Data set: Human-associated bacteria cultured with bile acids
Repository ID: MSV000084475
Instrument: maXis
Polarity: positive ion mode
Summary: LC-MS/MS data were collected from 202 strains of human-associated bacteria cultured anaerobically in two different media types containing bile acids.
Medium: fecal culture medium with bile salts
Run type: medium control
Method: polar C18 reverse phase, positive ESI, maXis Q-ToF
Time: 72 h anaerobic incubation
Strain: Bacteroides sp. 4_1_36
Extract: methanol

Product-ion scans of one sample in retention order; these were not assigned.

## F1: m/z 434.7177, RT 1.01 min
**Strong [> 40 %]** 244.1303, 414.1952, 171.0783, 170.0805, 86.0955, 112.0506, 427.2455, 141.1040, 188.1080, 301.1455, 86.0591, 214.1257, 215.1068, 371.1587

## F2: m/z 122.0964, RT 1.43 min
**Strong [> 40 %]** 103.0550, 105.0696, 79.0545, 77.0385
**Medium [10–40 %]** 105.0461, 120.0790
**Weak [≤ 10 %]** 99.9534, 78.0335, 117.0586, 95.0499, 109.9426, 104.0552, 81.0572, 78.9844

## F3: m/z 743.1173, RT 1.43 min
**Strong [> 40 %]** 622.0284
**Medium [10–40 %]** 105.0701, 122.0988, 623.0302, 123.0987
**Weak [≤ 10 %]** 543.1380, 488.3920, 350.0266, 558.4117, 518.0640, 525.1294, 228.1024, 622.9818, 176.9957

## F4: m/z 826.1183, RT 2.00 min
**Strong [> 40 %]** 622.0303, 188.0718
**Medium [10–40 %]** 205.0987, 623.0384
**Weak [≤ 10 %]** 189.0730, 152.0576, 204.9776, 368.9665, 449.0551, 511.5639, 730.2373, 579.2972, 411.9926, 404.2021

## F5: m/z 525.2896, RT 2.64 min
**Strong [> 40 %]** 525.2874
**Medium [10–40 %]** 86.0974, 229.1559
**Weak [≤ 10 %]** 197.1261, 217.1341, 231.1248, 282.1635, 198.1260, 263.1391, 312.0411, 215.1386, 166.0887, 156.0807, 153.1083

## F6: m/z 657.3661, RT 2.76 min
**Strong [> 40 %]** 657.3666
**Medium [10–40 %]** 263.1382, 86.0946
**Weak [≤ 10 %]** 266.1596, 247.1468, 120.0806, 300.1244, 155.0844, 542.2713, 245.1273, 283.1914, 158.1048, 443.2331, 416.2291

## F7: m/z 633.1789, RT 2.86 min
**Strong [> 40 %]** 633.1780
**Medium [10–40 %]** 331.1007
**Weak [≤ 10 %]** 303.0857, 483.1098, 284.1219, 153.0157, 377.0513, 476.1173, 304.0916, 120.0797, 155.0822, 332.1041, 528.2742, 177.0503

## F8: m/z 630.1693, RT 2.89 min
**Strong [> 40 %]** 303.0893, 331.0985
**Medium [10–40 %]** 476.1151, 331.0589, 231.1249, 487.1131, 129.0555, 577.1290, 461.4808, 325.0753, 522.1100, 200.1374, 419.0691, 435.2717

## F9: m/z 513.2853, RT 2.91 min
**Strong [> 40 %]** 245.1146
**Medium [10–40 %]** 342.1805, 455.2645, 171.1493, 217.1334, 292.1690, 472.2908, 227.1026, 98.0598, 427.2816, 146.0613, 120.0847
**Weak [≤ 10 %]** 172.1502, 214.1501

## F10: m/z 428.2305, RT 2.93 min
**Strong [> 40 %]** 428.2305
**Medium [10–40 %]** 159.0926, 251.0296, 184.0725, 381.6696, 180.1078, 313.1016, 84.0757, 291.1451, 307.0745, 351.8242, 117.0728, 201.0034, 165.1011

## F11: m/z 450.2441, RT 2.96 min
**Strong [> 40 %]** 450.2444
**Medium [10–40 %]** 120.0774, 86.0963, 352.9078, 388.6752, 391.4112, 217.0378, 245.1885, 305.1418, 448.0723, 350.8171, 357.0791, 268.1788, 324.1943

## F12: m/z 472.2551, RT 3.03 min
**Strong [> 40 %]** 472.2551
**Medium [10–40 %]** 264.0867, 361.1575, 399.0146, 406.1897, 370.8896, 369.0316, 349.7805, 216.9220, 291.9390, 205.0945, 423.2596
**Weak [≤ 10 %]** 394.2669, 182.0841

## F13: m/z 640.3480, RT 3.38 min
**Strong [> 40 %]** 333.0606
**Medium [10–40 %]** 262.1515, 136.0734
**Weak [≤ 10 %]** 324.1407, 247.0791, 86.0981, 488.7966, 323.1234, 366.2269, 491.2432, 117.0533, 298.2138, 391.2374, 591.4617

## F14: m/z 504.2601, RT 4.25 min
**Strong [> 40 %]** 504.2635
**Medium [10–40 %]** 486.2557
**Weak [≤ 10 %]** 356.9185, 427.3430, 424.2489, 487.2403, 192.9759, 442.2720, 295.1394, 384.3650, 297.1177, 90.9758, 253.1623, 456.2581

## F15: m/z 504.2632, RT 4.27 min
**Strong [> 40 %]** 504.2661
**Medium [10–40 %]** 486.2511, 487.2493
**Weak [≤ 10 %]** 309.9852, 372.1873, 84.0850, 382.8118, 464.1937, 129.1018, 407.1234, 436.0776, 319.1050, 118.9290, 335.1376

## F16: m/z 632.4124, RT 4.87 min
**Strong [> 40 %]** 355.2632
**Medium [10–40 %]** 356.2669, 465.2534, 373.2729, 447.2412, 431.2786
**Weak [≤ 10 %]** 466.2575, 374.2781, 357.2703, 337.2525, 483.2625, 448.2446, 432.2820, 428.2683

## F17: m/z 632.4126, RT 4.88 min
**Strong [> 40 %]** 355.2635
**Medium [10–40 %]** 356.2665, 465.2517, 373.2751, 447.2422, 431.2752
**Weak [≤ 10 %]** 374.2763, 466.2574, 483.2642, 337.2539, 448.2496, 357.2685, 432.2789, 428.2660

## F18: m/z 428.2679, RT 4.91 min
**Strong [> 40 %]** 355.2630
**Medium [10–40 %]** 356.2667
**Weak [≤ 10 %]** 245.1534, 373.2749, 411.2234, 393.2121, 147.1173, 357.2719, 273.1824, 159.1157, 119.0860, 199.1493, 213.1631, 145.1017

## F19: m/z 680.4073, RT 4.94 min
**Strong [> 40 %]** 355.2602, 373.2749
**Medium [10–40 %]** 356.2660, 447.2438, 428.2712, 374.2773, 624.4271
**Weak [≤ 10 %]** 465.2513, 337.2596, 632.9185, 419.7617, 428.7643, 606.3924, 611.6584

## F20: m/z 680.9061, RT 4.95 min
**Strong [> 40 %]** 355.2624
**Medium [10–40 %]** 356.2626, 373.2750, 465.2573, 651.8878, 512.5585
**Weak [≤ 10 %]** 319.2565, 623.4132, 632.4202, 447.2475, 437.7685, 374.2844, 337.2575, 357.2665

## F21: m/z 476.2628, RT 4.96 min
**Strong [> 40 %]** 355.2634, 447.2443, 465.2518
**Medium [10–40 %]** 356.2697, 466.2535, 432.2843, 431.2767, 448.2420, 373.2731, 433.2903, 245.1555
**Weak [≤ 10 %]** 410.7574, 140.0674, 403.1267

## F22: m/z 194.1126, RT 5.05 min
**Strong [> 40 %]** 135.0452, 107.0491
**Medium [10–40 %]** 136.0496, 194.1160
**Weak [≤ 10 %]** 77.0401, 154.0674, 93.0734, 134.9416, 152.0974, 120.0839, 133.0640, 108.0551, 177.0244, 109.9388

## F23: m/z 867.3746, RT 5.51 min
**Strong [> 40 %]** 453.1667
**Medium [10–40 %]** 454.1703, 456.1674, 212.1411, 282.1171, 296.2033, 76.0160, 101.0751, 245.0844, 764.6234, 84.0463, 267.0956, 218.1318, 732.9453

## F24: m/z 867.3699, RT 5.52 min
**Strong [> 40 %]** 453.1650, 454.1700
**Medium [10–40 %]** 455.1706
**Weak [≤ 10 %]** 120.0843, 313.1502, 157.0610, 284.1254, 701.4041, 528.8568, 654.4741, 86.0944, 528.8005, 421.2856, 209.0894

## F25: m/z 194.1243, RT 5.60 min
**Strong [> 40 %]** 135.0434
**Medium [10–40 %]** 107.0492
**Weak [≤ 10 %]** 177.1295, 77.0434, 154.0750, 108.0548, 124.0883, 136.0759, 144.0781, 123.0560, 153.9809, 79.0523, 136.0423, 170.9104

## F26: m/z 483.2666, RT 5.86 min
**Strong [> 40 %]** 437.2672
**Medium [10–40 %]** 438.2640, 140.0682, 439.2635
**Weak [≤ 10 %]** 235.0516, 300.9020, 411.2054, 317.1424, 288.8588, 481.1846, 292.0963, 317.1051, 357.2879, 189.0905

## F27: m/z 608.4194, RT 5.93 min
**Strong [> 40 %]** 357.2788
**Medium [10–40 %]** 358.2841, 449.2572, 431.2471
**Weak [≤ 10 %]** 467.2661, 450.2575, 359.2862, 412.2698, 339.2672, 403.2685, 421.2797, 468.2774, 412.7737, 221.1513

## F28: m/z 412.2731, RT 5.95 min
**Strong [> 40 %]** 357.2796, 358.2847
**Medium [10–40 %]** 395.2306, 175.1487
**Weak [≤ 10 %]** 275.2044, 163.1510, 161.1299, 215.1794, 195.1420, 247.1651, 121.0997, 261.1783, 135.1167, 263.1994

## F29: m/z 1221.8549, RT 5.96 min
**Strong [> 40 %]** 829.5562, 830.5591, 437.2636
**Medium [10–40 %]** 824.5438, 825.5466, 831.5612, 438.2677
**Weak [≤ 10 %]** 823.5352, 826.5504, 827.5363, 832.5645, 828.5411

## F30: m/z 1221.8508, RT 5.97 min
**Strong [> 40 %]** 829.5580, 437.2634, 830.5591
**Medium [10–40 %]** 825.5440, 824.5441, 438.2683, 831.5619
**Weak [≤ 10 %]** 826.5454, 823.5378, 827.5345, 832.5793, 828.5410, 439.2652, 455.2804

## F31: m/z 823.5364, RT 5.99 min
**Strong [> 40 %]** 823.5425
**Medium [10–40 %]** 627.3947, 431.2617, 627.8954, 437.1899, 437.2606, 415.2869, 618.3962
**Weak [≤ 10 %]** 184.0758, 416.2988, 626.3992, 357.2869, 628.3862, 433.2670

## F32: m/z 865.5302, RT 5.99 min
**Strong [> 40 %]** 473.2415, 475.2384, 80.9479
**Medium [10–40 %]** 474.2571, 437.2689, 82.9440, 432.2498, 476.2467, 357.2811, 475.2015, 619.3916, 842.5109, 846.5663, 843.0031

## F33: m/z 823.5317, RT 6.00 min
**Strong [> 40 %]** 823.5391
**Medium [10–40 %]** 627.8928, 437.2588, 449.2480, 431.2538, 467.2711, 185.0749
**Weak [≤ 10 %]** 415.2776, 432.2637, 450.2613, 615.2571, 561.2560, 683.2056, 558.3174

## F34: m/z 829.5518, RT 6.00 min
**Strong [> 40 %]** 437.2631, 438.2659
**Medium [10–40 %]** 184.0748, 437.1891
**Weak [≤ 10 %]** 829.5553, 439.2750, 757.5460, 433.2881, 627.8973, 435.8344, 825.5364, 436.9330, 675.4363, 775.5742

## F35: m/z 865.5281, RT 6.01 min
**Strong [> 40 %]** 473.2405
**Medium [10–40 %]** 475.2381, 474.2404, 437.2704
**Weak [≤ 10 %]** 415.2905, 80.9459, 674.2576, 246.1279, 788.4331, 577.3052, 622.3372, 82.9424, 139.0795, 450.2720

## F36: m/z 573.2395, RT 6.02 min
**Strong [> 40 %]** 437.2618
**Medium [10–40 %]** 438.2709, 357.2774, 415.2821, 416.2780, 422.2415, 183.0591, 249.1123, 197.0975, 505.2547, 516.1631
**Weak [≤ 10 %]** 431.2398, 386.2767, 157.1333

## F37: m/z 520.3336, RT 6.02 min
**Strong [> 40 %]** 449.2563, 431.2465
**Medium [10–40 %]** 467.2653, 477.2588, 450.2586, 184.0725, 104.1046, 451.2506, 473.2446, 163.1452, 124.9979, 416.2783, 186.0040, 266.9352

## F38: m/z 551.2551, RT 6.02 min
**Strong [> 40 %]** 437.2622
**Medium [10–40 %]** 506.2574, 358.2871, 438.2667, 357.2783, 415.2888, 158.9651, 431.2442, 449.2640, 181.0791, 467.2711, 161.1424, 482.0934
**Weak [≤ 10 %]** 257.1979

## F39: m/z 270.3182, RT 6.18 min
**Strong [> 40 %]** 270.3164
**Medium [10–40 %]** 186.2232, 227.0743
**Weak [≤ 10 %]** 219.0462, 161.1266, 148.0193, 254.1259, 209.1306, 204.9902, 229.1381, 137.0706, 81.0702, 221.0723, 185.0970

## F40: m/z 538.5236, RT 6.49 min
**Strong [> 40 %]** 264.2705
**Medium [10–40 %]** 200.9528, 265.2712, 282.2769
**Weak [≤ 10 %]** 252.2683, 311.2876, 106.1376, 237.1023, 290.8441, 263.2720, 336.9236, 213.0385, 439.1430, 86.0974

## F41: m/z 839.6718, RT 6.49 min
**Strong [> 40 %]** 780.5902, 226.9505, 656.5966
**Medium [10–40 %]** 781.5818, 90.9772, 184.0744, 782.5963, 657.5980, 362.8598, 200.9597, 362.9239, 430.8470, 708.8394, 778.1348

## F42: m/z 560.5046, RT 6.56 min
**Strong [> 40 %]** 560.5057
**Medium [10–40 %]** 266.2883, 501.4225, 280.0016
**Weak [≤ 10 %]** 184.0788, 221.1159, 158.9630, 216.9124, 557.4935, 253.2635, 200.9500, 296.9016, 290.1592, 82.9422

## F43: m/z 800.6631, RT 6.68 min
**Strong [> 40 %]** 184.0734
**Medium [10–40 %]** 264.2680, 185.0775
**Weak [≤ 10 %]** 602.5986, 252.2683, 603.5944, 590.5872, 620.5922, 282.2753, 124.9987, 200.9551, 782.6574, 604.6025, 86.0951

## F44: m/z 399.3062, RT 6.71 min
**Strong [> 40 %]** 399.3102
**Medium [10–40 %]** 331.1566
**Weak [≤ 10 %]** 101.0696, 241.1068, 83.0853, 367.2460, 341.3639, 184.8497, 397.3690, 79.0554, 97.1060, 161.1331, 304.8516, 93.0701

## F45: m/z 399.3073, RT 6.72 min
**Strong [> 40 %]** 399.3063
**Medium [10–40 %]** 397.2885, 82.0667, 121.0631, 122.1055, 184.0755, 380.3311
**Weak [≤ 10 %]** 205.1924, 321.1651, 126.0020, 157.0179, 265.2673, 173.0998, 121.0994

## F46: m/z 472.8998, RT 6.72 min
**Strong [> 40 %]** 200.9517
**Medium [10–40 %]** 471.3298, 216.9728
**Weak [≤ 10 %]** 155.0525, 95.0853, 387.2518, 265.1039, 285.2713, 443.3171, 135.0045, 307.1118, 431.2592, 153.0560, 428.3352

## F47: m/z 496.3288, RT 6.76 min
**Strong [> 40 %]** 158.9638, 90.9764, 496.3290
**Medium [10–40 %]** 226.9525, 83.0583, 184.8858, 405.3321, 427.2469, 123.0472
**Weak [≤ 10 %]** 359.2476, 433.3369, 175.1112, 364.2697, 379.2143

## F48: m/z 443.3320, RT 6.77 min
**Strong [> 40 %]** 443.3347
**Medium [10–40 %]** 128.9544, 223.0583
**Weak [≤ 10 %]** 354.1213, 184.8915, 202.8970, 317.1525, 441.2895, 229.0673, 264.8562, 337.1004, 441.3166, 262.8751, 378.2497

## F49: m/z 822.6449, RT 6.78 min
**Strong [> 40 %]** 184.0728, 822.6449
**Medium [10–40 %]** 185.0781
**Weak [≤ 10 %]** 642.5742, 186.0780, 766.5773, 86.0953, 158.9658, 767.5874, 264.2703, 226.9487, 694.5121, 818.6709, 125.0001

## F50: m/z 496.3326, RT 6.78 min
**Strong [> 40 %]** 226.9502, 496.3253, 90.9774, 158.9666
**Medium [10–40 %]** 184.8879, 226.8781, 209.0809, 147.1194, 290.9601
**Weak [≤ 10 %]** 259.1618, 281.1682, 315.1960, 477.2639, 312.8382

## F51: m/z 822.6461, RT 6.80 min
**Strong [> 40 %]** 184.0733, 822.6445
**Medium [10–40 %]** 185.0746
**Weak [≤ 10 %]** 186.0769, 766.5743, 642.5894, 124.9941, 818.6810, 640.6020, 643.5952, 764.6094, 104.1046, 300.2891, 767.5639

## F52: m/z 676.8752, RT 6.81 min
**Strong [> 40 %]** 200.9518
**Medium [10–40 %]** 336.9290, 184.0767
**Weak [≤ 10 %]** 158.9636, 673.6351, 90.9788, 252.8846, 202.9572, 144.9869, 464.7698, 101.0616, 222.9036, 251.1176, 486.2844

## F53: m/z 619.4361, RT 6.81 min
**Strong [> 40 %]** 540.0037
**Medium [10–40 %]** 475.9958, 477.9912, 619.4412, 558.0135, 393.9720, 455.9899, 413.9715, 415.9861
**Weak [≤ 10 %]** 331.9489, 90.9775, 353.9545, 351.9615, 414.9511

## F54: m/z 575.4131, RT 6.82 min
**Strong [> 40 %]** 575.4147
**Medium [10–40 %]** 348.7965, 249.1432
**Weak [≤ 10 %]** 200.9583, 294.8550, 573.0465, 160.0057, 448.9414, 404.7396, 448.2761, 154.9680, 213.1103, 377.1693, 437.1889

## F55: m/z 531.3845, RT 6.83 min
**Strong [> 40 %]** 531.3856
**Medium [10–40 %]** 283.2656, 284.2642, 90.9775
**Weak [≤ 10 %]** 122.9500, 128.9530, 158.9705, 496.3379, 228.0760, 490.3341, 192.9273, 203.1418, 308.9663, 375.9430

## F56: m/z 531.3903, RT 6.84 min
**Strong [> 40 %]** 531.3850
**Medium [10–40 %]** 283.2661, 158.9635, 90.9742, 226.9485, 529.3399
**Weak [≤ 10 %]** 284.2655, 80.9466, 147.9612, 184.8883, 290.8506, 397.2169, 528.5588, 171.0633

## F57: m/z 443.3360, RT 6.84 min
**Strong [> 40 %]** 443.3360
**Weak [≤ 10 %]** 128.9537, 191.0726, 373.2250, 83.0588, 177.0223, 441.3043, 381.2854, 93.0703, 427.2964, 387.2247, 441.2453, 79.0532, 372.1718

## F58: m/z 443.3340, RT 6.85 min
**Strong [> 40 %]** 443.3290
**Medium [10–40 %]** 128.9491
**Weak [≤ 10 %]** 374.1823, 223.1351, 81.0691, 238.1390, 385.1927, 133.1011, 90.9752, 372.1791, 390.1261, 262.8628, 95.0509, 309.1624

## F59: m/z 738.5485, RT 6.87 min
**Strong [> 40 %]** 184.0736, 738.5519
**Medium [10–40 %]** 185.0765, 158.9625, 264.9290, 558.4775, 735.4849, 128.9552, 736.5024, 264.2670, 437.2021, 734.5823, 120.9678, 164.0066

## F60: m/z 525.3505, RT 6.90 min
**Strong [> 40 %]** 525.3534
**Medium [10–40 %]** 522.5981, 523.6031, 252.8794, 184.8859, 320.8623, 256.2679, 283.2620, 523.3397
**Weak [≤ 10 %]** 305.1836, 523.1231, 90.9759, 436.2955, 522.2645
